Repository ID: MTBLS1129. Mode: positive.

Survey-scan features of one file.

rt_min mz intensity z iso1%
0.45 169.037 3.6e3 - -
0.45 218.154 3.5e3 - -
0.46 195.969 2.2e4 - -
0.46 169.044 3.4e3 - -
0.47 179.991 3.8e3 - -
0.47 270.952 7.6e3 - -
0.48 232.013 8.8e3 - -
0.48 167.013 4.5e3 - -
0.48 255.003 4.2e3 - -
0.49 223.005 4.4e3 - -
0.49 112.006 3.2e3 - -
0.49 214.918 7.3e3 - -
0.49 263.015 3.7e3 - -
0.49 255.945 3.1e3 - -
0.51 123.040 5.7e3 - -
0.51 142.976 3.5e3 - -
0.51 277.035 3.4e3 - -
0.51 159.968 9.1e3 - -
0.52 141.000 1.8e4 - -
0.52 77.039 1.3e4 - -
0.52 194.155 1.2e4 - -
0.52 131.087 1.2e4 - -
0.52 88.022 9.3e3 - -
0.52 280.098 7.2e3 - -
0.52 264.072 3.2e3 - -
0.53 202.038 1.3e4 - -
0.53 160.133 1.2e4 - -
0.53 136.060 4.0e3 - -
0.53 182.985 3.1e3 - -
0.54 196.986 1.2e4 - -
0.54 515.146 6.2e3 2 46
0.54 210.019 6.0e3 - -
0.54 211.106 5.4e3 - -
0.54 315.184 4.6e3 2 30
0.54 279.677 4.1e3 - -
0.54 360.223 4.0e3 - -
0.54 434.117 3.2e3 - -
0.54 260.166 3.1e3 - -
0.54 186.112 1.7e4 - -
0.54 189.123 1.2e4 - -
0.54 346.037 7.9e3 - -
0.54 368.990 7.1e3 - -
0.54 192.010 5.5e3 - -
0.54 304.158 5.4e3 - -
0.54 268.060 5.3e3 - -
0.54 272.169 5.0e3 - -
0.54 228.081 4.7e3 - -
0.54 313.049 4.2e3 1 20
0.54 331.043 3.5e3 - -
0.54 474.032 3.1e3 - -
0.54 390.984 3.1e3 - -
0.54 419.070 3.0e3 - -
0.55 324.057 1.5e4 - -
0.55 362.010 7.5e3 - -
0.55 192.159 6.9e3 - -
0.55 124.039 5.4e3 - -
0.55 405.198 4.1e3 - -
0.55 223.005 3.8e3 - -
0.55 319.004 3.5e3 - -
0.55 421.045 3.3e3 - -
0.55 110.009 1.9e4 - -
0.55 201.007 1.7e4 - -
0.55 226.961 1.7e4 - -
0.55 152.003 1.7e4 1 5
0.55 309.049 1.3e4 - -
0.55 110.975 1.3e4 - -
0.55 236.070 1.2e4 - -
0.55 139.018 8.6e3 - -
0.55 297.014 8.2e3 - -
0.55 173.010 4.6e3 - -
0.55 260.043 4.3e3 - -
0.55 218.151 3.8e3 - -
0.56 170.012 2.0e4 - -
0.56 136.023 1.0e4 - -
0.56 277.032 9.2e3 - -
0.56 206.034 7.4e3 - -
0.56 252.988 6.8e3 - -
0.56 154.035 5.5e3 - -
0.56 172.043 3.9e3 - -
0.56 229.049 3.8e3 - -
0.56 218.049 3.6e3 - -
0.56 316.992 3.4e3 - -
0.56 424.994 3.1e3 - -
0.56 346.997 1.5e4 - -
0.56 302.969 8.5e3 - -
0.56 393.001 6.5e3 - -
0.56 262.063 5.4e3 - -
0.56 377.023 3.9e3 - -
0.56 315.020 3.8e3 - -
0.56 148.043 3.4e3 - -
0.57 285.981 6.7e3 - -
0.57 158.504 4.7e3 - -
0.57 167.510 4.4e3 - -
0.57 320.979 3.3e3 - -
0.57 96.044 4.1e3 - -
0.57 87.025 3.3e3 - -
0.58 337.056 6.4e3 - -
0.58 226.523 3.1e3 - -
0.59 249.046 4.7e3 - -
0.59 422.020 4.3e3 - -
0.59 340.016 3.8e3 - -
0.59 283.034 3.3e3 - -
0.59 300.007 6.4e3 - -
0.59 439.010 4.2e3 - -
0.59 317.536 3.7e3 - -
0.59 208.976 3.6e3 1 16
0.59 460.080 3.2e3 - -
0.59 294.531 3.2e3 - -
0.60 205.021 2.2e4 - -
0.60 272.967 2.1e4 - -
0.60 409.001 2.0e4 1 12
0.60 311.030 2.0e4 - -
0.60 295.063 1.4e4 - -
0.60 156.020 1.1e4 2 13
0.60 239.006 7.8e3 - -
0.60 120.019 7.0e3 - -
0.60 401.062 6.1e3 1 20
0.60 288.029 5.7e3 - -
0.60 108.513 5.2e3 - -
0.60 206.021 5.0e3 - -
0.60 327.002 4.8e3 - -
0.60 292.000 4.2e3 2 26
0.60 94.040 3.8e3 - -
0.60 207.022 3.6e3 - -
0.60 294.536 3.2e3 - -
0.60 165.024 3.1e3 - -
0.60 237.989 1.9e4 - -
0.60 117.519 1.0e4 - -
0.60 236.970 1.0e4 - -
0.60 216.017 4.9e3 - -
0.60 341.057 4.9e3 1 30
0.60 394.984 3.4e3 - -
0.60 255.997 3.3e3 - -
0.60 280.037 3.0e3 - -
0.61 499.028 6.7e3 - -
0.61 126.524 4.3e3 - -
0.61 290.976 3.1e3 - -
0.61 226.961 3.1e3 - -
0.62 104.107 1.3e4 1 8
0.62 332.074 3.5e3 - -
0.63 347.023 6.1e3 - -
0.63 422.027 5.6e3 - -
0.63 404.016 5.2e3 - -
0.63 213.014 4.1e3 - -
0.63 110.008 1.2e4 - -
0.63 258.946 6.1e3 - -
0.63 317.981 3.7e3 - -
0.63 218.983 3.3e3 - -
0.64 229.155 1.1e4 1 12
0.65 247.044 5.1e3 - -
0.65 298.039 4.2e3 - -
0.65 277.032 3.7e3 - -
0.66 202.515 3.1e3 - -
0.66 282.119 1.8e4 1 12
0.66 150.076 6.5e3 - -
0.67 428.285 3.7e3 1 24
0.67 255.003 8.1e3 - -
0.67 370.050 4.4e3 1 23
0.68 110.034 1.8e4 - -
0.68 232.013 8.2e3 - -
0.68 269.529 7.5e3 - -
0.68 296.029 7.3e3 - -
0.68 343.021 6.5e3 - -
0.68 288.962 6.2e3 - -
0.68 320.028 5.8e3 - -
0.68 257.063 4.8e3 - -
0.68 125.516 4.7e3 - -
0.68 172.015 4.1e3 - -
0.68 158.153 3.2e3 3 15
0.68 268.033 3.1e3 - -
0.68 510.010 3.1e3 1 30
0.68 273.041 1.1e4 - -
0.68 250.025 9.2e3 - -
0.68 223.032 8.9e3 - -
0.68 278.020 5.8e3 - -
0.68 320.945 4.4e3 - -
0.68 366.033 4.3e3 - -
0.68 84.044 3.4e3 - -
0.68 181.020 3.1e3 - -
0.68 280.054 3.1e3 - -
0.69 241.156 1.2e4 - -
0.69 257.059 5.1e3 - -
0.69 167.996 4.0e3 - -
0.69 202.518 3.1e3 - -
0.73 128.951 1.4e4 - -
0.74 281.086 1.4e4 - -
0.74 258.943 3.7e3 - -
0.75 220.023 7.6e3 - -
0.75 162.007 4.6e3 - -
0.75 151.034 3.1e3 - -
0.76 257.979 6.9e3 - -
0.76 257.975 7.0e3 - -
0.77 203.034 1.4e4 - -
0.77 236.070 1.3e4 - -
0.78 206.048 9.7e3 1 9
0.78 108.536 4.3e3 - -
0.78 236.073 1.2e4 - -
0.78 258.130 4.5e3 - -
0.79 118.122 6.1e3 - -
0.79 218.980 3.2e3 - -
0.80 412.980 6.2e3 - -
0.81 388.066 6.6e3 - -
0.81 397.003 4.0e3 - -
0.81 181.025 8.1e3 - -
0.81 323.545 3.4e3 2 40
0.82 380.997 7.1e3 1 14
0.82 386.045 4.0e3 - -
0.82 171.534 1.8e4 1 4
0.82 364.063 1.0e4 - -
0.82 346.019 9.2e3 - -
0.82 402.010 4.0e3 - -
0.82 213.509 3.7e3 - -
0.83 313.051 1.6e4 1 22
0.83 203.007 1.3e4 - -
0.83 347.039 9.2e3 - -
0.83 405.058 7.2e3 2 25
0.83 210.020 6.9e3 - -
0.83 196.986 5.9e3 - -
0.83 192.007 5.9e3 - -
0.83 180.540 5.3e3 - -
0.83 241.156 4.4e3 - -
0.83 399.005 3.4e3 - -
0.83 162.530 1.1e4 - -
0.83 573.097 6.6e3 1 25
0.83 301.075 3.3e3 - -
0.84 264.051 9.1e3 2 23
0.84 251.084 7.8e3 - -
0.84 527.093 4.4e3 1 20
0.84 373.562 3.8e3 - -
0.84 213.122 4.3e3 - -
0.84 510.104 4.3e3 1 54
0.84 281.044 3.7e3 - -
0.84 746.108 3.6e3 - -
0.84 708.167 3.1e3 1 31
0.85 464.097 2.2e4 1 18
0.85 562.067 4.7e3 1 32
0.85 448.117 3.7e3 1 38
0.85 342.062 4.3e3 2 25
0.85 683.114 4.0e3 1 38
0.85 117.056 3.1e3 - -
0.85 645.167 3.1e3 - -
0.86 204.061 1.9e4 - -
0.86 283.024 1.4e4 - -
0.86 121.064 1.0e4 1 9
0.86 402.101 3.7e3 - -
0.86 282.006 3.3e3 - -
0.86 401.102 2.1e4 - -
0.86 118.065 1.2e4 - -
0.86 317.998 1.1e4 1 13
0.86 367.993 3.6e3 - -
0.86 103.054 3.5e3 - -
0.86 109.064 3.4e3 - -
0.86 499.072 3.3e3 - -
0.86 226.043 3.2e3 - -
0.87 220.026 9.7e3 - -
0.87 349.983 6.7e3 - -
0.87 250.057 6.0e3 - -
0.87 485.054 4.4e3 - -
0.87 249.546 3.7e3 - -
0.87 134.116 7.2e3 - -
0.87 541.096 3.1e3 - -
0.88 230.187 6.4e3 1 12
0.88 423.146 4.6e3 1 18
0.88 137.046 2.0e4 - -
0.89 170.012 3.2e3 - -
0.90 351.122 4.7e3 1 20
0.90 304.066 5.2e3 - -
0.91 322.076 1.4e4 - -
0.91 344.057 1.1e4 1 15
0.91 189.007 5.2e3 - -
0.91 180.516 3.9e3 - -
0.92 360.025 9.7e3 1 17
0.92 233.046 4.8e3 - -
0.92 301.142 4.0e3 - -
0.92 200.076 3.6e3 - -
0.92 347.150 4.4e3 - -
0.92 189.521 3.9e3 - -
0.92 319.154 3.3e3 - -
0.93 419.060 4.9e3 1 15
0.93 378.033 3.3e3 - -
0.95 236.070 1.5e4 - -
0.96 233.115 8.8e3 - -
0.96 118.122 4.8e3 - -
0.96 255.003 4.0e3 - -
0.96 255.000 4.1e3 - -
0.96 274.965 3.3e3 - -
0.97 375.223 3.2e3 1 22
0.97 130.032 3.3e3 - -
0.99 247.096 3.3e3 - -
0.99 385.097 5.9e3 - -
0.99 403.107 4.6e3 - -
0.99 238.036 3.6e3 - -
1.00 319.154 2.1e4 - -
1.00 470.185 1.9e4 1 15
1.00 275.090 1.5e4 - -
1.00 399.111 1.3e4 1 13
1.00 360.180 9.8e3 - -
1.00 364.139 7.8e3 1 15
1.00 454.216 6.2e3 - -
1.00 292.083 5.9e3 - -
1.00 327.053 5.8e3 - -
1.00 488.195 5.8e3 1 20
1.00 317.115 5.3e3 - -
1.00 462.198 4.5e3 2 67
1.00 259.114 4.4e3 - -
1.00 416.259 4.0e3 1 27
1.00 385.661 3.9e3 - -
1.00 286.030 3.8e3 - -
1.00 251.055 3.4e3 - -
1.00 342.169 3.1e3 - -
1.00 234.065 1.3e4 - -
1.00 233.046 9.4e3 - -
1.00 229.087 6.6e3 - -
1.00 331.173 5.5e3 1 28
1.00 265.113 5.3e3 2 24
1.00 318.017 5.1e3 - -
1.00 323.127 3.9e3 - -
1.00 623.261 3.7e3 1 29
1.00 343.067 3.3e3 - -
1.00 341.136 3.2e3 - -
1.00 301.645 3.1e3 - -
1.01 300.005 9.2e3 1 12
1.01 200.076 8.5e3 - -
1.01 516.193 4.6e3 - -
1.01 369.129 3.3e3 - -
1.02 141.000 1.7e4 - -
1.02 77.040 1.4e4 - -
1.02 231.909 8.5e3 - -
1.02 280.098 7.9e3 - -
1.02 91.053 5.9e3 - -
1.02 199.188 4.1e3 - -
1.03 359.042 6.4e3 - -
1.05 267.059 5.3e3 - -
1.06 267.056 4.7e3 - -
1.06 255.003 3.6e3 - -
1.07 241.156 4.8e3 - -
1.08 127.049 4.8e3 - -
1.09 236.073 1.9e4 - -
1.11 375.223 3.8e3 1 19
1.12 298.040 5.2e3 - -
1.12 272.933 4.2e3 - -
1.12 236.992 3.4e3 - -
1.13 357.082 3.5e3 - -
1.14 231.907 4.0e3 - -
1.16 239.966 4.1e3 - -
1.17 145.000 5.3e3 - -
1.19 236.989 3.2e3 - -
1.19 139.986 4.0e3 - -
1.20 254.997 4.2e3 - -
1.22 275.987 3.2e3 - -
1.23 141.958 2.0e4 - -
1.24 290.086 6.4e3 1 13
1.25 136.062 1.3e4 - -
1.25 257.975 1.3e4 - -
1.26 272.933 4.3e3 - -
1.26 159.968 1.5e4 - -
1.27 236.989 3.2e3 - -
1.27 325.913 3.1e3 - -
1.28 348.069 1.5e4 1 12
1.28 255.000 4.4e3 - -
1.28 216.083 3.1e3 - -
1.30 218.145 1.3e4 - -
1.34 257.979 1.3e4 - -
1.34 158.961 5.3e3 - -
1.34 357.077 3.8e3 - -
1.35 184.002 3.6e3 - -
1.36 274.965 5.2e3 - -
1.36 254.997 4.5e3 - -
1.36 308.954 3.7e3 - -
1.36 263.928 3.4e3 - -
1.37 255.945 1.2e4 - -
1.37 231.907 4.5e3 - -
1.39 130.966 1.0e4 - -
1.40 255.000 4.5e3 - -
1.40 173.000 4.1e3 - -
1.44 272.936 3.9e3 - -
1.45 255.003 3.9e3 - -
1.46 322.054 6.8e3 - -
1.46 368.051 3.6e3 - -
1.47 159.027 1.3e4 - -
1.47 284.099 1.2e4 - -
1.47 574.162 1.1e4 1 28
1.47 412.078 9.9e3 1 25
1.47 193.003 5.2e3 - -
1.47 237.989 4.5e3 - -
1.47 135.030 4.1e3 - -
1.47 388.042 3.3e3 - -
1.47 220.999 2.0e4 - -
1.47 229.155 7.5e3 1 13
1.47 309.043 6.5e3 - -
1.47 119.035 6.4e3 - -
1.47 482.998 5.2e3 1 22
1.47 258.130 4.3e3 - -
1.47 154.020 3.7e3 2 20
1.47 370.028 3.4e3 - -
1.48 308.046 1.0e4 - -
1.48 371.051 9.2e3 1 20
1.48 429.065 7.4e3 1 17
1.48 229.152 7.0e3 - -
1.48 269.086 6.4e3 - -
